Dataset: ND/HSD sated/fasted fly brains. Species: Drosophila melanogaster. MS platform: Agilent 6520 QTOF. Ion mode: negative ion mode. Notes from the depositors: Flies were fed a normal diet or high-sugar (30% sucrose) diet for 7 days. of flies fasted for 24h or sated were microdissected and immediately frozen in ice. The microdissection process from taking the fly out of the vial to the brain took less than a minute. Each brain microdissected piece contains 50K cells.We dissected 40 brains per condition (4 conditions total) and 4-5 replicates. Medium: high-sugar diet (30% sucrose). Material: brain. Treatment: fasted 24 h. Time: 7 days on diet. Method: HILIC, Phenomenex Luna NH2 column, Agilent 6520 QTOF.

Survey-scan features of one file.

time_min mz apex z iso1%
20.36 257.925 1.1e3 - -
20.40 248.971 7.2e2 - -
20.41 198.954 8.5e2 - -
20.45 476.836 1.4e3 - -
20.45 386.035 1.2e3 - -
20.46 475.838 1.5e3 - -
20.48 254.909 9.6e2 - -
20.48 984.003 6.3e2 - -
20.51 176.931 9.6e2 - -
20.51 314.894 8.5e2 - -
20.51 212.910 8.1e2 - -
20.53 739.030 8.5e2 1 36
20.53 338.053 7.7e2 - -
20.55 595.984 1.3e3 - -
20.55 293.890 1.1e3 - -
20.55 384.032 1.1e3 - -
20.55 212.914 8.4e2 - -
20.55 354.854 7.6e2 - -
20.55 318.886 7.5e2 - -
20.55 401.996 6.6e2 - -
20.56 440.027 1.9e3 - -
20.56 435.087 6.8e2 - -
20.56 337.040 6.7e2 - -
20.58 518.005 1.7e3 - -
20.58 318.890 9.3e2 - -
20.58 1034.988 7.3e2 - -
20.58 675.089 7.0e2 - -
20.65 1030.015 1.0e3 - -
20.65 98.953 8.5e2 - -
20.65 413.829 6.6e2 - -
20.66 176.979 7.1e2 - -
20.68 176.933 9.5e2 - -
20.68 260.921 7.3e2 - -
20.68 553.815 6.3e2 - -
20.70 143.107 8.8e2 - -
20.70 141.016 8.4e2 - -
20.70 174.046 7.3e2 - -
20.70 339.895 7.0e2 - -
20.70 807.991 6.9e2 - -
20.70 353.856 6.4e2 - -
20.71 517.850 1.1e3 - -
20.71 967.999 9.6e2 - -
20.73 177.038 7.4e2 - -
20.73 494.937 7.1e2 - -
20.73 212.910 6.9e2 - -
20.75 176.046 1.1e3 - -
20.75 416.869 7.9e2 - -
20.76 364.886 6.5e2 - -
20.78 252.923 1.8e3 - -
20.78 380.904 1.0e3 - -
20.78 638.781 8.1e2 - -
20.80 150.939 9.6e2 - -
20.81 457.833 1.1e3 - -
20.81 123.034 9.1e2 - -
20.81 364.890 6.6e2 - -
20.83 176.932 1.4e3 - -
20.83 552.819 1.3e3 - -
20.85 275.089 1.1e3 - -
20.85 332.110 8.3e2 - -
20.86 330.900 1.4e3 - -
20.86 198.953 8.1e2 - -
20.86 477.837 7.0e2 - -
20.86 181.010 6.9e2 - -
20.86 247.055 6.4e2 - -
20.88 176.928 1.1e3 - -
20.88 137.025 7.1e2 - -
20.88 235.914 6.4e2 - -
20.90 186.979 8.9e2 - -
20.91 94.981 6.8e2 - -
20.93 167.023 8.6e2 - -
20.93 329.029 7.5e2 - -
20.93 313.894 6.3e2 - -
20.96 270.883 1.7e3 - -
21.00 658.949 1.7e3 1 31
21.00 369.020 1.7e3 - -
21.00 407.005 1.4e3 - -
21.00 401.993 8.8e2 - -
21.00 640.937 7.7e2 - -
21.00 59.016 6.3e2 - -
21.01 384.998 1.3e3 - -
21.01 562.962 1.3e3 1 53
21.01 291.085 8.8e2 - -
21.01 521.006 6.3e2 - -
21.03 598.981 1.5e3 - -
21.03 676.958 7.2e2 - -
21.03 370.025 6.8e2 - -
21.05 605.997 6.3e2 - -
21.08 580.811 8.8e2 - -
21.10 260.918 8.1e2 - -
21.11 176.981 8.6e2 - -
21.11 638.779 8.6e2 - -
21.11 283.264 7.8e2 - -
21.11 287.913 7.1e2 - -
21.11 353.854 6.6e2 - -
21.13 500.838 1.2e3 - -
21.13 196.909 1.1e3 - -
21.13 255.231 7.6e2 - -
21.15 252.922 1.3e3 - -
21.15 311.902 9.3e2 - -
21.15 416.866 7.9e2 - -
21.16 171.138 6.9e2 - -
21.18 270.881 1.8e3 - -
21.18 520.845 7.2e2 - -
21.20 554.815 6.7e2 - -
21.21 306.077 1.5e3 - -
21.21 318.891 8.3e2 - -
21.21 612.783 7.9e2 - -
21.23 364.892 8.6e2 - -
21.26 143.106 6.4e2 - -
21.30 595.794 6.8e2 - -
21.31 121.130 1.1e3 - -
21.31 413.876 8.7e2 - -
21.31 354.851 8.6e2 - -
21.31 553.818 7.6e2 - -
21.31 270.928 6.5e2 - -
21.33 533.812 9.8e2 - -
21.33 364.887 9.6e2 - -
21.35 255.233 9.9e2 - -
21.35 442.869 6.6e2 - -
21.36 252.925 1.4e3 - -
21.38 318.887 1.2e3 - -
21.38 196.904 1.1e3 - -
21.38 371.868 8.3e2 - -
21.38 499.841 7.6e2 - -
21.38 254.957 6.6e2 - -
21.41 439.875 1.2e3 - -
21.41 380.908 1.0e3 - -
21.41 176.046 8.4e2 - -
21.41 208.069 8.1e2 - -
21.41 432.827 8.0e2 - -
21.43 490.800 1.1e3 - -
21.43 270.927 8.2e2 - -
21.45 594.776 1.4e3 - -
21.45 372.863 1.2e3 - -
21.45 260.920 1.1e3 - -
21.45 186.979 1.1e3 - -
21.46 415.874 1.1e3 - -
21.48 288.911 1.7e3 - -
21.48 311.905 1.1e3 - -
21.48 519.848 1.1e3 - -
21.48 458.831 1.0e3 - -
21.48 94.982 7.7e2 - -
21.48 501.841 6.9e2 - -
21.48 364.891 6.8e2 - -
21.50 318.891 1.3e3 - -
21.50 176.932 9.9e2 - -
21.50 662.157 8.6e2 - -
21.50 233.049 6.9e2 - -
21.50 353.854 6.7e2 - -
21.53 143.108 6.7e2 - -
21.55 198.954 1.0e3 - -
21.55 254.905 1.0e3 - -
21.55 742.065 9.7e2 - -
21.55 176.044 9.2e2 - -
21.56 612.919 7.0e2 - -
21.56 416.101 6.7e2 - -
21.58 457.967 1.5e3 - -
21.58 176.929 1.1e3 - -
21.58 98.953 7.4e2 - -
21.58 205.036 6.8e2 - -
21.60 192.901 1.5e3 - -
21.60 450.947 1.1e3 - -
21.60 303.015 7.9e2 - -
21.60 374.971 6.6e2 - -
21.61 111.008 1.1e3 - -
21.63 179.030 1.6e3 - -
21.63 199.043 1.6e3 - -
21.63 161.019 7.6e2 - -
21.65 455.971 2.0e3 - -
21.65 431.113 9.6e2 - -
21.65 330.904 8.8e2 - -
21.65 205.032 7.6e2 - -
21.65 129.019 6.5e2 - -
21.66 508.948 1.5e3 - -
21.66 152.045 1.2e3 - -
21.66 89.043 9.3e2 - -
21.66 311.901 9.1e2 - -
21.66 586.926 7.2e2 - -
21.68 371.976 1.1e3 - -
21.70 956.967 8.3e2 - -
21.70 90.019 7.9e2 - -
21.76 442.872 8.2e2 - -
21.78 457.963 9.6e2 - -
21.78 533.815 7.9e2 - -
21.80 439.872 1.1e3 - -
21.81 399.860 8.0e2 - -
21.81 208.071 7.2e2 - -
21.86 212.913 1.2e3 - -
21.86 390.869 8.0e2 - -
21.86 253.020 6.3e2 - -
21.88 682.795 7.0e2 - -
21.88 658.789 6.7e2 - -
21.90 458.829 9.0e2 - -
21.91 184.985 1.1e3 - -
21.95 288.910 1.7e3 - -
21.95 415.876 1.3e3 - -
21.95 442.866 7.8e2 1 38
21.95 276.927 6.7e2 - -
21.96 138.938 1.5e3 - -
21.96 552.817 1.5e3 - -
